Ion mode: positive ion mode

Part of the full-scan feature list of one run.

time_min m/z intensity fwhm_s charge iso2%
14.25 137.967 4.1e0 6 - -
14.26 140.996 3.9e1 4 - -
14.26 156.989 9.1e0 6 - -
14.27 540.456 5.9e0 5 - -
14.28 243.889 4.3e1 5 - -
14.28 245.887 2.0e1 3 - -
14.28 624.638 5.1e0 4 - -
14.29 291.884 5.1e0 7 - -
14.29 579.220 4.1e0 5 - -
14.30 540.198 3.2e1 9 - -
14.30 110.019 1.7e1 19 - -
14.30 1021.481 6.1e0 4 - -
14.30 258.927 5.1e0 4 - -
14.30 551.543 5.1e0 5 - -
14.31 271.094 3.2e1 4 - -
14.31 141.958 2.1e1 3 - -
14.31 538.193 1.2e1 10 - -
14.32 186.986 3.8e1 4 - -
14.32 270.603 1.6e1 3 - -
14.32 112.518 3.2e1 18 - -
14.32 449.262 2.2e1 9 - -
14.32 291.118 8.0e0 4 - -
14.32 507.471 7.1e0 5 - -
14.32 185.984 5.1e0 3 - -
14.33 223.991 2.7e1 13 - -
14.33 241.885 2.2e1 5 - -
14.33 526.426 1.4e1 5 - -
14.33 138.985 1.3e1 3 - -
14.33 685.104 1.0e1 5 - -
14.33 534.488 6.1e0 4 - -
14.34 578.186 1.7e1 6 - -
14.35 140.997 4.2e1 4 - -
14.35 506.263 2.2e1 5 - -
14.35 142.995 1.5e1 3 - -
14.36 158.963 1.8e1 6 - -
14.36 485.284 1.8e1 5 - -
14.36 256.919 1.4e1 4 - -
14.36 161.981 9.1e0 3 - -
14.36 117.961 7.1e0 3 - -
14.37 967.560 7.2e0 4 - -
14.37 113.961 6.1e0 3 - -
14.37 1021.459 5.1e0 6 - -
14.38 244.889 1.0e1 4 - -
14.38 145.956 2.9e1 3 - -
14.38 302.978 2.3e1 6 - -
14.38 101.007 1.0e1 5 - -
14.39 186.980 3.7e1 5 - -
14.39 502.223 6.3e0 3 - -
14.40 271.099 3.5e1 7 - -
14.40 160.982 7.1e0 4 - -
14.41 112.519 3.4e1 7 - -
14.41 377.338 1.0e1 4 - -
14.41 484.496 3.0e0 5 - -
14.42 165.988 1.8e1 5 - -
14.42 312.262 1.3e1 4 - -
14.42 101.970 5.5e0 4 - -
14.43 483.279 3.1e1 3 - -
14.43 443.330 1.8e1 5 - -
14.43 131.533 3.0e0 4 - -
14.43 141.001 3.9e1 9 - -
14.43 145.954 2.9e1 5 - -
14.43 101.072 2.6e1 12 - -
14.43 154.973 1.5e1 5 - -
14.43 185.993 9.1e0 10 - -
14.43 149.024 8.1e0 8 - -
14.43 568.555 7.1e0 4 - -
14.43 100.958 7.1e0 3 - -
14.43 554.481 7.1e0 4 - -
14.44 290.612 2.5e1 20 - -
14.44 110.520 5.1e0 6 - -
14.45 141.985 3.7e1 4 - -
14.45 270.604 1.0e1 5 - -
14.45 696.641 4.1e0 6 - -
14.46 536.197 1.1e1 3 - -
14.47 112.517 3.2e1 9 - -
14.47 271.605 9.6e0 4 - -
14.47 546.512 5.1e0 7 - -
14.48 101.014 1.2e1 5 - -
14.48 540.558 1.1e1 4 - -
14.48 147.961 4.1e0 4 - -
14.49 182.964 3.9e1 15 - -
14.49 529.218 4.1e0 6 - -
14.50 140.998 3.8e1 7 - -
14.50 467.281 2.8e1 9 - -
14.50 142.991 2.1e1 5 - -
14.50 244.892 1.1e1 4 - -
14.50 137.965 1.0e1 6 - -
14.50 483.476 4.1e0 3 - -
14.51 115.967 2.5e1 16 - -
14.51 114.015 1.1e1 3 - -
14.51 138.971 9.1e0 5 - -
14.52 117.957 8.3e0 5 - -
14.52 642.136 5.1e0 5 - -
14.53 566.581 1.0e1 4 - -
14.53 468.453 1.0e1 4 - -
14.54 101.510 1.4e1 6 - -
14.54 117.963 9.1e0 7 - -
14.54 247.875 5.1e0 5 - -
14.54 146.978 6.1e0 10 - -
14.54 274.891 6.1e0 3 - -
